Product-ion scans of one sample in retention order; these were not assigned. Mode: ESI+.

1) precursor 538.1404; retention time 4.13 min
# mz,Intensity
281.0525,1000
223.0634,948
538.1379,502
521.1170,453
299.0606,377
207.0304,290
297.0808,222
225.0428,154
505.1003,93
503.0986,78
510.8657,60
209.0110,57
503.1198,44
283.0526,42
135.0623,40
373.9385,38
271.8040,33
149.0426,32
431.0683,27
190.9942,27
417.0431,27
326.9847,24

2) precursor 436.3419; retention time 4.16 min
# mz,Intensity
436.3430,1000
391.2805,723
149.0233,503
279.1584,137
167.0281,107
261.1550,77
113.1353,69
71.0847,40
271.9728,38
107.0876,24
419.3105,12
57.0734,12
271.9868,9

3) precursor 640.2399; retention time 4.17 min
# mz,Intensity
640.2414,1000
355.0707,848
429.0846,647
161.0962,457
445.1167,290
463.1302,186
341.0094,179
580.1050,149
605.2082,139
373.0879,112
149.0469,108
297.0813,97
281.0536,89
207.0334,71
250.1776,59
595.9484,52
535.9280,49
355.0455,47
413.2606,43
397.8763,42
223.0641,42
587.2037,34

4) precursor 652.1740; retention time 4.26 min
# mz,Intensity
479.0486,1000
652.1743,988
541.0617,976
557.0951,660
135.0623,607
328.9614,355
197.0780,275
478.0537,194
327.9704,177
635.1442,176
390.9745,157
541.0094,152
136.0643,114
326.9707,110
617.1276,104
479.1046,102
467.0527,91
346.9728,87
75.0285,77
390.9879,74
617.1532,70
556.0986,66

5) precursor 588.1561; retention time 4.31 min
# mz,Intensity
415.0380,1000
477.0501,929
465.0474,717
135.0610,672
326.9656,670
588.1593,622
493.0804,557
481.0786,550
403.0325,339
387.0063,258
197.0768,245
553.1232,218
483.8481,216
477.0734,214
405.0024,176
403.0518,175
344.9763,172
341.0085,161
406.9802,154
399.0042,131
377.9344,127
421.8969,112

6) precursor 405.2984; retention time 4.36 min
# mz,Intensity
149.0235,1000
238.9186,452
241.0236,363
212.9354,303
344.8941,193
71.0888,181
238.9938,161
152.9148,129
222.8818,116
277.0399,87
194.9244,64
275.1720,43
57.0709,39
170.9342,34

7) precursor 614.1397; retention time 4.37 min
# mz,Intensity
614.1461,1000
579.1185,451
475.0251,444
505.0912,403
597.1096,388
415.0425,349
326.9619,265
563.0667,232
400.9775,163
299.0533,113
489.0350,108
489.0600,108
341.0194,90
297.0858,84
147.0621,79
223.0601,73
489.0927,72
415.0266,66
281.0595,55
223.0725,49

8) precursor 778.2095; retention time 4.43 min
# mz,Intensity
778.2070,1000
355.0691,634
371.0998,461
429.0866,294
281.0493,126
223.0626,120
445.1195,118
341.0176,85
447.0961,53
521.1157,48
297.0847,48
373.0740,47
266.9963,41
299.0662,39
743.1649,30
503.1150,26
743.1936,22
207.0301,20
519.1428,20
391.0938,19
359.0308,18
225.0450,17

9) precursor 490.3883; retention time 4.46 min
# mz,Intensity
490.3865,1000
100.1129,954
371.2409,317
223.1352,95
473.2803,92
83.0871,87
473.1559,69
388.0237,63
367.9850,41
341.9653,39
342.0123,39
317.1031,38
401.9884,37
291.1599,36
204.9822,27
55.0564,24
473.1430,23
179.1082,14
149.0229,13

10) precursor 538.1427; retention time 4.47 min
# mz,Intensity
223.0640,1000
281.0518,737
521.1173,338
299.0624,324
207.0322,292
538.1457,234
225.0433,177
503.1097,106
297.0825,93
209.0109,40
415.0358,27
326.9673,22
191.0008,19

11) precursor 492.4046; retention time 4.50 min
# mz,Intensity
102.1280,1000
475.2973,308
492.3995,297
363.1711,271
419.2340,151
307.1063,82
251.0447,66
88.1141,26
101.1185,21
475.1766,17
100.1135,17
399.0659,13
60.0842,12
363.1995,11

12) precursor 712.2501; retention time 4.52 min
# mz,Intensity
601.0314,1000
677.2064,771
539.0102,428
617.0584,395
677.0952,393
455.1555,339
197.0749,228
527.0158,228
135.0612,214
538.0114,212
695.1006,187
281.0583,166
381.1440,151
355.0737,142
473.1587,137
307.1178,132
529.1600,130
415.0306,128
198.0764,104
600.0400,85
677.1133,82
215.0865,81

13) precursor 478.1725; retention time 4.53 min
# mz,Intensity
88.1138,1000
355.0716,276
478.1708,224
281.0481,218
299.0682,170
266.9962,147
371.0937,133
297.0855,124
223.0587,116
221.0826,107
223.0679,37

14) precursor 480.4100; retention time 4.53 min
# mz,Intensity
88.1131,1000
373.0995,630
357.0677,579
283.0467,432
281.0486,394
355.0655,340
89.1165,320
445.3608,307
371.1006,302
297.0755,300
463.3827,285
223.0669,234
299.0727,233
417.3666,222
225.0592,176
360.3093,173
357.0846,173
209.0170,170
221.0945,155
207.0306,144
372.0992,126
299.0875,117

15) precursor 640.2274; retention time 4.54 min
# mz,Intensity
431.0872,1000
605.2001,940
623.2037,373
343.0107,322
605.1755,288
341.0164,254
355.0736,153
430.0952,101
589.1401,84
589.1627,84
342.0143,77
429.0843,72
607.1954,51
534.3157,48
445.1142,44
383.1349,41
623.1675,35
623.1811,35
607.1694,34
605.1471,34
381.1608,27
361.0330,26

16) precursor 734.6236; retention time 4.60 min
# mz,Intensity
397.2912,1000
734.6238,753
415.3009,366
285.1651,90
327.0758,43
173.0413,38
396.2909,35
391.2838,27
717.2610,23
303.1776,21
609.2570,21
344.1049,20
627.2823,18
699.1907,16
717.4764,15
672.3270,14
703.3537,13
400.9835,12
327.0941,11
184.0733,10

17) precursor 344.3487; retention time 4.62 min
# mz,Intensity
327.0775,1000
344.3510,792
327.2017,122
215.0248,67
233.0358,41
251.0474,32
152.0633,28
228.0878,26
327.0107,26
291.1968,26
153.0691,26
133.0868,22
89.0610,21
309.1837,18
171.0769,15
251.0012,15
168.0566,13
77.0396,12
326.0672,11

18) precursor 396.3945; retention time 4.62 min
# mz,Intensity
149.0239,1000
379.2129,332
59.0639,181
261.1500,110
249.0733,87
71.0908,72
187.9172,62
55.0569,55
57.0722,43
101.0608,43
152.9657,42
169.9137,33
73.0662,29
57.0374,19

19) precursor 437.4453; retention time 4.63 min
# mz,Intensity
256.9623,1000
274.9753,645
150.0282,480
420.3197,391
88.1140,307
168.0351,159
149.0204,137
280.1520,137
279.1537,137
392.2831,122
316.9961,121
350.3427,115
59.0651,105
127.1483,92
167.0377,79
316.9793,79
71.0884,69
420.3548,42
395.2938,41

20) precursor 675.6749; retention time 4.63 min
# mz,Intensity
338.3420,1000
675.6750,406
184.0729,338
615.4130,166
338.2755,157
657.5186,86
321.3127,67
198.1800,47
185.0771,46
397.2899,45
337.2491,34
186.0690,25

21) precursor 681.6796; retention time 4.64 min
# mz,Intensity
344.3488,1000
664.4576,240
646.2911,132
681.6830,108
219.1729,92
664.4843,80
342.0252,77
59.0659,66

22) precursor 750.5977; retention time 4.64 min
# mz,Intensity
413.2635,1000
163.0778,51
184.0676,35
688.3865,30
343.0204,28
690.4315,27
343.1512,26
413.2980,26
301.1331,22
577.0469,18
475.0441,17
716.4951,10

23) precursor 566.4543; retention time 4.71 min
# mz,Intensity
566.4495,1000
510.1884,131
104.1064,125
503.0992,105
281.0445,87
221.0916,63
471.0906,41
184.0747,32
223.0476,14

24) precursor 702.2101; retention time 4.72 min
# mz,Intensity
702.2139,1000
371.1010,538
355.0699,532
445.1208,398
429.0875,324
341.0182,282
281.0526,164
297.0786,130
223.0636,110
667.1741,75
359.0269,61
266.9978,61
417.0815,59
373.0764,40
643.2972,37
161.0968,36
667.1212,32
207.0308,32
299.0557,27
667.2068,27
644.3053,24
315.0942,22

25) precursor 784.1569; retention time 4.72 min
# mz,Intensity
611.0344,1000
784.1534,491
689.0808,209
522.9658,185
460.9515,171
673.0399,108
135.0606,104
599.0371,99
460.9754,59
749.1293,53
661.0505,34
617.0372,29
537.0287,27
673.0707,26
673.0584,24
722.2245,18
722.2624,18
197.0809,16
522.9946,15
749.2327,14
403.0353,13
677.0658,13

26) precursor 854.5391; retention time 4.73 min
# mz,Intensity
854.5417,1000
184.0734,161
371.1013,131
373.0984,131
447.1177,119
372.0986,87
355.0699,87
357.0717,79
819.2004,62
446.1201,55
445.1160,55
430.0843,47
223.0642,43
431.0808,42
281.0499,35
650.4281,31
282.0514,30
341.0160,30
650.4511,25
666.4379,24
837.1891,24
222.0871,22

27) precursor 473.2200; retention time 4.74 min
# mz,Intensity
417.1538,1000
473.2196,251
413.2598,138
147.1165,127
147.0200,120
210.9912,72
361.0986,70
417.1801,50
165.0339,24

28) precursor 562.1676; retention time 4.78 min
# mz,Intensity
389.0520,1000
467.1003,610
407.0605,283
329.0078,231
467.0827,148
562.1747,134
268.9948,23
352.8882,13

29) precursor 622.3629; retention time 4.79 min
# mz,Intensity
510.1873,1000
566.2509,703
509.1860,299
454.1262,231
223.0524,168
453.1210,164
336.1808,132
279.1129,126
280.1196,115
335.1760,106
565.2467,106
272.2081,95
224.0549,82
271.2057,67
434.1635,60
433.1518,50
398.0636,49
215.1419,32
216.1451,29
397.0562,26
297.1263,22
213.1627,22

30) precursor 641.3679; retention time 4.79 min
# mz,Intensity
624.3179,1000
512.1939,146
623.3106,136
568.2556,127
511.1900,120
567.2482,53
455.1280,32
337.1838,22
510.1993,21
336.1770,20
456.1238,19
280.1207,18
281.1209,17
223.0505,17
225.0621,14
224.0575,13
338.1848,13
279.1121,11
272.2091,11

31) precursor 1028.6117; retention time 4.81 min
# mz,Intensity
621.3087,1000
638.3351,368
1028.6085,122
565.2440,85
509.1873,35
391.2833,21
335.1763,13

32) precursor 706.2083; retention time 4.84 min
# mz,Intensity
706.2103,1000
357.0685,369
373.0993,342
431.0865,221
447.1181,220
449.1149,200
433.0838,195
359.0662,181
671.1711,177
375.0979,173
358.0680,168
374.0994,152
343.0165,139
432.0864,123
356.0706,122
372.1022,118
448.1183,115
355.0702,104
371.1012,93
283.0491,87
225.0612,80
223.0634,73

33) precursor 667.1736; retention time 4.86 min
# mz,Intensity
622.3062,1000
429.0880,907
341.0175,572
355.0718,263
621.3095,199
445.0986,190
509.1929,180
566.2552,95
221.0882,89
429.0678,83
616.2075,50

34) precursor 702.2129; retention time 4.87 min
# mz,Intensity
355.0695,1000
371.1006,971
429.0880,753
702.2097,752
445.1190,684
341.0175,409
281.0508,274
223.0630,269
667.1737,224
297.0819,192
266.9988,148
359.0276,99
519.1364,68
299.0605,65
285.0081,57
315.0921,56
207.0314,43
685.1841,40
149.0436,37
651.1444,35
463.1281,34
503.1051,34

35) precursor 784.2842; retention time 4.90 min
# mz,Intensity
611.0366,1000
460.9480,310
522.9654,256
689.0721,206
135.0629,171
673.0490,162
784.2795,120
599.0258,117
677.0930,79
749.1063,77
661.0447,67
677.0717,54
767.1404,42
599.0498,40
724.1309,39
673.0798,37
749.1235,34
610.9786,31
767.1210,25
661.0248,23
209.0815,23
722.0377,22

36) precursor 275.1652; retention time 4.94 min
# mz,Intensity
154.9771,1000
113.9520,676
256.9667,625
131.9597,503
98.9752,315
215.0340,268
174.0070,177
172.9451,128
112.9215,78
214.9546,71
172.9896,64
155.0023,61
214.9991,36

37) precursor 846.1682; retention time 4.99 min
# mz,Intensity
673.0508,1000
846.1617,602
522.9723,540
661.0502,185
673.0031,175
460.9579,171
584.9749,168
751.0494,132
135.0607,106
735.0904,101
197.0815,96
811.0995,90
671.9964,82
829.1164,78
751.1108,74
723.0818,73
209.0795,62
751.0759,62
184.0720,53
814.9396,51
455.3115,48
657.0167,46

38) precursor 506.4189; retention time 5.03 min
# mz,Intensity
88.1131,1000
506.4204,534
399.1332,159
281.0598,61
88.0742,36
341.9756,25
149.0238,16
116.1430,15
298.0319,12

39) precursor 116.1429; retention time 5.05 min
# mz,Intensity
116.1432,1000
74.0966,287
58.0680,104

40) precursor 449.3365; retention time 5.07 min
# mz,Intensity
59.0630,1000
449.3309,869
212.9695,100
178.9512,30

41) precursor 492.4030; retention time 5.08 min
# mz,Intensity
102.1288,1000
475.2984,549
492.4099,388
363.1700,367
419.2444,218
307.1095,200
419.2168,87
251.0373,54
363.1936,49
251.0476,27
251.0619,27
475.2773,19
88.1156,16

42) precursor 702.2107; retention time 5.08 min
# mz,Intensity
702.2104,1000
355.0700,697
371.1013,580
429.0907,418
445.1234,385
341.0187,251
281.0517,229
223.0655,132
667.1804,109
297.0804,80
285.0142,79
651.1599,72
503.1065,53
519.1448,48
268.9822,46
577.1180,45
359.0326,44
267.0004,38
400.9892,38
667.1984,36
315.0861,33
265.0237,31

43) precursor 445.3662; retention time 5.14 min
# mz,Intensity
445.3711,1000
307.3018,614
139.0776,369
289.2940,345
296.9973,254
417.3790,226
389.3146,218
254.9467,59
153.1340,46
151.0749,45

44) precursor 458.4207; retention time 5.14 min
# mz,Intensity
458.4158,1000
398.2941,110
325.3120,76
441.3134,53
325.3044,46
173.0424,33
98.0982,17
156.1351,11
88.1150,8

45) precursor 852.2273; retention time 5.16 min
# mz,Intensity
852.2282,1000
355.0709,472
371.1002,403
429.0872,269
445.1282,200
447.1037,118
281.0483,93
341.0226,78
299.0696,74
297.0803,71
463.1370,64
267.0127,55
223.0628,54
373.0834,54
817.1913,32
503.1092,25
595.1415,18
221.0800,17
431.0897,16
268.9766,12
834.5584,11
225.0406,6

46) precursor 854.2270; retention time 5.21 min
# mz,Intensity
854.2294,1000
355.0695,190
357.0685,139
371.1001,122
356.0703,101
373.1000,93
431.0859,86
429.0876,83
447.1121,82
430.0883,65
372.0971,62
445.1202,60
341.0210,41
223.0628,40
281.0486,39
446.1186,37
343.0157,31
297.0815,26
282.0533,26
283.0497,24
299.0745,24
266.9994,19

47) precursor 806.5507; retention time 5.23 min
# mz,Intensity
806.5505,1000
661.4642,234
184.0735,199
537.3433,29
550.3466,28
650.4370,27
606.4127,26
706.4592,22
690.4540,19
690.4788,16
341.1275,16
564.3740,14
660.4578,14
621.4258,13
689.4583,12
788.5462,11
760.5515,10
222.0891,10
621.4502,9
775.4825,8
354.1275,8
569.3360,8

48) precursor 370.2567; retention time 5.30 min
# mz,Intensity
370.2610,1000
361.2510,345
262.2486,137
162.9414,108
238.9587,78
252.1484,60
240.0294,59
162.9549,49
262.2605,21
222.0354,19
165.9575,16
55.0543,9

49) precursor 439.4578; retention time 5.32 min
# mz,Intensity
88.1130,1000
422.3571,684
214.9539,646
398.2883,332
239.1476,309
256.9576,280
258.9416,214
256.9695,214
256.9976,214
408.2231,202
212.9353,194
314.3025,177
133.0850,173
232.9613,152
352.3616,125
258.9607,107
240.1481,52
89.0607,31

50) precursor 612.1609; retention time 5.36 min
# mz,Intensity
281.0512,1000
355.0694,913
612.1624,666
297.0822,649
223.0625,325
595.1340,302
299.0620,269
207.0315,110
373.0804,98
266.9980,73
371.1021,60
225.0423,60
265.0186,34
209.0108,29
285.0048,21
505.0787,15

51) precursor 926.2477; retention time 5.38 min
# mz,Intensity
926.2351,1000
371.0997,448
445.1183,387
355.0698,285
429.0875,214
281.0480,99
521.1179,89
341.0198,73
519.1324,70
223.0652,67
299.0652,56
297.0800,53
447.0959,52
503.1046,38
266.9963,27
891.2299,22
359.0283,12
415.0351,11
373.0732,11
822.5175,8
443.7080,8
669.1697,7

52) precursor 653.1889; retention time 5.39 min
# mz,Intensity
653.1984,1000
59.0616,357
532.9773,184
413.2767,162
59.0709,46
408.8658,40

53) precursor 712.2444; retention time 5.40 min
# mz,Intensity
677.2097,1000
712.2467,994
503.1068,361
281.0518,213
415.0371,125
695.2151,123
679.1918,72
299.0557,60
661.1650,45
341.0246,44
661.1884,41
355.0711,28
400.9892,27
326.9614,24
455.1558,23
699.5510,22
175.1138,18
147.0649,18
679.2299,16
381.1291,16
661.2129,16
221.0831,12

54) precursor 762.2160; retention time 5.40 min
# mz,Intensity
762.2123,1000
355.0702,627
371.1042,360
429.0899,343
281.0504,180
341.0218,177
503.1028,150
445.1216,131
223.0669,88
727.1539,72
400.9962,48
727.1358,47
725.1627,43
219.1707,42
297.0775,41
429.1275,36
489.0504,35
147.0644,34
723.5427,32
267.0081,28
299.0672,28
415.0523,25

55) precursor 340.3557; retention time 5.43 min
# mz,Intensity
340.3604,1000
158.9958,105
98.9724,85
99.9796,69
201.0673,49
305.2357,40
323.2535,21
220.0550,17
160.0014,14
114.9628,12

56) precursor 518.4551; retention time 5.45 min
# mz,Intensity
518.4570,1000
88.1132,521
431.3521,190
167.0691,25
516.8079,14
207.1059,10
438.3847,9
399.2730,9
221.1125,9
421.3536,7
291.3068,6
385.2570,6

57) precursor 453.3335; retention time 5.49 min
# mz,Intensity
453.3280,1000
187.0340,296
435.3647,132
191.1366,33

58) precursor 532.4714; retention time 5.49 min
# mz,Intensity
532.4640,1000
102.1287,700
413.2906,316
431.3499,129
433.3557,32
432.3515,32
385.2756,31
143.0145,28

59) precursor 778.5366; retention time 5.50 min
# mz,Intensity
371.1006,1000
355.0700,993
373.0976,960
743.1948,866
357.0676,836
447.1190,615
778.5340,570
356.0709,535
431.0864,532
372.1013,470
505.1059,456
281.0510,435
445.1209,372
429.0881,350
341.0170,338
430.0881,281
446.1189,268
343.0154,265
283.0491,229
223.0635,219
299.0693,207
521.1375,178

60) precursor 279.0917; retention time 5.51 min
# mz,Intensity
98.9756,1000
279.0925,913
158.9965,741
201.0436,674
149.0247,357
219.0548,318
159.0323,295
205.0826,170
237.0649,122
116.9900,111
177.0092,105
177.0421,63
93.0393,61
88.1117,45

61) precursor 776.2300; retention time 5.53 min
# mz,Intensity
371.1012,1000
355.0698,804
776.2286,743
445.1193,608
429.0881,574
503.1059,408
281.0513,385
741.1942,381
341.0182,328
297.0824,185
223.0634,185
519.1376,157
266.9992,126
299.0611,97
415.0363,92
389.1113,83
359.0287,73
285.0096,41
149.0445,33
221.0839,33
207.0319,31
725.1628,28

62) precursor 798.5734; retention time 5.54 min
# mz,Intensity
391.2837,1000
149.0252,165
184.0736,144
781.1875,139
625.0560,133
613.0987,89
279.1558,88
463.0002,71
613.0728,68
536.9811,38
113.1319,38
522.9651,38
167.0347,36
269.0009,27
71.0862,19
391.2614,16
676.1662,14
135.0652,13
525.0069,13
102.1325,11

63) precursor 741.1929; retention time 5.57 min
# mz,Intensity
503.1040,1000
281.0491,648
741.1864,584
341.0160,278
415.0432,277
429.0787,276
355.0684,202
184.0715,176
326.9695,126
221.0865,121
429.0954,95
299.0652,94
503.1566,70
725.1754,63
149.0424,57
359.0209,44
709.8516,41
295.0919,40
295.1052,40
147.0662,33
299.0493,27
225.0391,23

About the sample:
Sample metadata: run type: pooled QC
Title: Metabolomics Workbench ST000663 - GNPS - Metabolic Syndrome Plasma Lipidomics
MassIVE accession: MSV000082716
